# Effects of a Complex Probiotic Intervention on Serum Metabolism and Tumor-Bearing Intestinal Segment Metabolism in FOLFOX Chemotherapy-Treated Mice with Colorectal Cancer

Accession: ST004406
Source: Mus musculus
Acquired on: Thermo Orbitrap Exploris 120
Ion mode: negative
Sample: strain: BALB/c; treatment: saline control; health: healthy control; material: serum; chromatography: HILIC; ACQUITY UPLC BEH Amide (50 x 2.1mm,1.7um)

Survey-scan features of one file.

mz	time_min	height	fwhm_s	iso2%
496.245	0.66	3.9e5	23	-
959.596	0.66	3.7e5	9	-
852.537	0.66	3.6e5	5	-
467.372	0.66	3.5e5	9	-
607.455	0.66	3.2e5	6	-
349.200	0.66	3.0e5	5	-
337.236	0.66	2.9e5	9	-
99.008	0.67	2.0e6	13	-
555.271	0.67	1.8e6	6	-
461.309	0.67	1.7e6	5	-
511.253	0.67	1.6e6	4	-
119.034	0.67	1.4e6	10	-
147.011	0.67	1.1e6	9	-
223.045	0.67	9.2e5	5	-
994.619	0.67	9.2e5	4	-
888.593	0.67	8.6e5	8	-
195.050	0.67	7.5e5	4	-
119.016	0.67	5.8e5	7	-
465.302	0.67	5.4e5	5	-
481.278	0.67	5.3e5	7	-
567.315	0.67	5.1e5	3	-
379.196	0.67	4.8e5	2	-
527.285	0.67	4.8e5	5	-
508.225	0.67	4.7e5	4	-
855.499	0.67	4.4e5	6	-
996.631	0.67	4.3e5	3	-
83.013	0.67	4.3e5	13	-
496.271	0.67	4.2e5	6	-
912.593	0.67	4.1e5	5	-
145.014	0.67	4.0e5	14	-
249.148	0.67	4.0e5	3	-
857.514	0.67	3.5e5	11	-
146.045	0.67	3.4e5	8	-
505.278	0.67	3.4e5	6	-
461.237	0.67	3.3e5	9	-
249.024	0.67	3.1e5	9	-
521.362	0.67	3.0e5	7	-
76.970	0.67	2.8e5	5	-
299.076	0.68	1.9e6	4	-
369.299	0.68	1.8e6	4	-
531.271	0.68	1.5e6	9	-
215.013	0.68	1.4e6	11	-
281.050	0.68	1.4e6	8	-
513.268	0.68	1.4e6	4	-
914.549	0.68	1.1e6	5	-
984.624	0.68	1.0e6	3	57
962.630	0.68	9.4e5	5	62
761.578	0.68	8.3e5	7	-
337.149	0.68	8.2e5	5	-
159.029	0.68	7.2e5	5	-
942.579	0.68	7.0e5	5	-
296.061	0.68	6.5e5	5	-
871.687	0.68	6.0e5	11	-
910.598	0.68	4.5e5	3	-
423.164	0.68	4.4e5	5	-
335.134	0.68	4.0e5	4	-
127.948	0.68	3.8e5	9	-
1012.656	0.68	3.5e5	3	-
1022.651	0.68	2.4e5	4	-
263.043	0.69	1.1e6	3	-
185.017	0.69	1.0e6	9	-
290.062	0.69	9.0e5	5	-
603.326	0.69	8.5e5	3	-
331.077	0.69	7.4e5	3	-
926.608	0.69	6.2e5	5	-
186.055	0.69	6.2e5	3	-
901.540	0.69	5.4e5	24	-
403.159	0.69	4.8e5	6	-
229.143	0.69	4.7e5	6	-
475.283	0.69	3.4e5	5	-
448.218	0.69	2.9e5	5	-
535.302	0.69	2.3e5	7	-
427.284	0.69	2.3e5	5	-
568.311	0.70	1.1e6	4	-
228.027	0.70	9.9e5	13	-
187.133	0.70	9.8e5	7	-
270.170	0.70	9.3e5	6	-
473.267	0.70	5.3e5	7	-
247.133	0.70	5.3e5	4	-
415.178	0.70	4.3e5	3	-
230.024	0.70	3.9e5	11	-
425.180	0.70	3.9e5	3	-
916.566	0.70	3.5e5	3	-
191.001	0.70	2.6e5	5	-
869.671	0.70	2.4e5	6	-
339.198	0.70	2.3e5	27	-
365.180	0.70	2.0e5	3	-
255.159	0.71	1.4e6	8	-
161.045	0.71	6.0e5	44	-
172.957	0.71	5.9e5	7	-
151.060	0.71	5.6e5	4	-
191.072	0.71	4.7e5	3	-
511.303	0.71	3.7e5	11	-
457.255	0.71	3.6e5	3	-
367.284	0.71	3.2e5	4	-
250.967	0.71	3.1e5	4	-
91.040	0.71	2.3e5	3	-
102.019	0.71	2.0e5	10	-
237.006	0.71	1.9e5	4	-
88.004	0.71	1.7e5	6	-
124.971	0.71	1.7e5	19	-
751.439	0.72	6.7e5	13	-
399.252	0.72	6.1e5	5	-
277.073	0.72	3.5e5	3	-
232.924	0.72	2.8e5	3	-
309.118	0.72	2.4e5	5	-
783.515	0.72	2.3e5	7	-
420.222	0.72	2.2e5	3	-
151.947	0.72	2.1e5	4	-
453.175	0.72	2.0e5	9	-
115.003	0.72	1.9e5	28	-
231.076	0.72	1.6e5	13	-
180.033	0.74	1.0e6	10	-
313.092	0.74	6.0e5	5	-
315.082	0.74	4.1e5	3	-
778.532	0.74	3.9e5	9	-
87.003	0.74	3.5e5	8	-
753.454	0.74	2.9e5	13	-
902.543	0.74	2.8e5	24	-
765.457	0.74	2.6e5	12	-
183.015	0.74	2.2e5	3	-
114.936	0.74	2.2e5	4	-
831.500	0.74	1.7e5	17	-
97.004	0.74	1.5e5	3	-
116.928	0.75	1.2e6	32	-
140.010	0.75	6.9e5	4	-
849.595	0.75	3.5e5	14	-
843.548	0.75	2.7e5	11	-
389.180	0.75	2.0e5	4	-
172.036	0.75	1.8e5	3	-
463.269	0.75	1.7e5	4	-
134.894	0.75	1.4e5	4	-
187.050	0.75	1.1e5	25	-
537.287	0.76	1.9e6	5	-
355.284	0.76	3.3e5	3	-
926.563	0.76	2.8e5	9	-
93.841	0.76	2.2e5	9	-
823.573	0.76	1.8e5	12	-
87.000	0.76	1.5e5	11	-
265.074	0.76	1.4e5	11	-
780.548	0.76	1.2e5	3	-
211.133	0.77	5.9e5	5	-
281.138	0.77	3.8e5	4	-
267.060	0.77	2.4e5	11	-
942.543	0.77	2.1e5	7	-
253.055	0.77	1.5e5	9	-
833.569	0.77	1.4e5	9	-
133.050	0.77	1.0e5	9	-
870.578	0.78	6.4e5	9	-
484.273	0.78	3.3e5	17	-
87.014	0.78	2.9e5	6	-
327.252	0.78	2.0e5	3	-
777.455	0.78	1.8e5	23	-
591.351	0.78	1.6e5	15	-
858.579	0.78	1.6e5	11	-
860.603	0.78	1.6e5	7	-
886.613	0.78	1.5e5	9	-
929.543	0.78	1.2e5	4	-
437.325	0.78	9.6e4	7	-
896.597	0.79	6.8e5	10	-
483.271	0.79	5.6e5	19	-
834.581	0.79	5.2e5	10	-
137.035	0.79	2.1e5	4	-
779.537	0.79	2.1e5	7	-
920.595	0.79	1.9e5	8	-
956.574	0.79	1.9e5	6	-
970.536	0.79	1.6e5	7	-
998.570	0.79	1.5e5	7	-
881.516	0.79	1.4e5	21	-
471.221	0.79	1.4e5	6	-
118.992	0.79	1.2e5	25	-
931.562	0.79	1.0e5	4	-
240.035	0.80	1.4e6	27	-
315.216	0.80	4.7e5	7	-
869.564	0.80	4.2e5	9	-
892.562	0.80	3.9e5	9	-
875.615	0.80	2.9e5	11	-
445.294	0.80	2.5e5	5	-
353.231	0.80	1.7e5	7	-
313.201	0.80	1.3e5	5	-
144.967	0.80	1.3e5	7	-
142.998	0.80	1.1e5	5	-
904.528	0.80	9.5e4	3	-
218.045	0.81	7.4e5	15	-
184.985	0.81	4.6e5	13	-
207.059	0.81	2.6e5	5	-
954.560	0.81	2.4e5	6	-
395.169	0.81	1.8e5	14	-
386.080	0.81	1.7e5	5	-
165.019	0.81	1.4e5	13	-
397.013	0.81	1.4e5	5	-
261.024	0.81	8.9e4	5	-
146.965	0.82	1.1e6	9	-
443.315	0.82	3.7e5	5	-
127.001	0.82	3.5e5	11	-
832.565	0.82	2.5e5	13	-
278.050	0.82	2.4e5	11	-
982.595	0.82	2.2e5	5	-
253.030	0.82	1.5e5	19	-
507.366	0.82	1.3e5	3	-
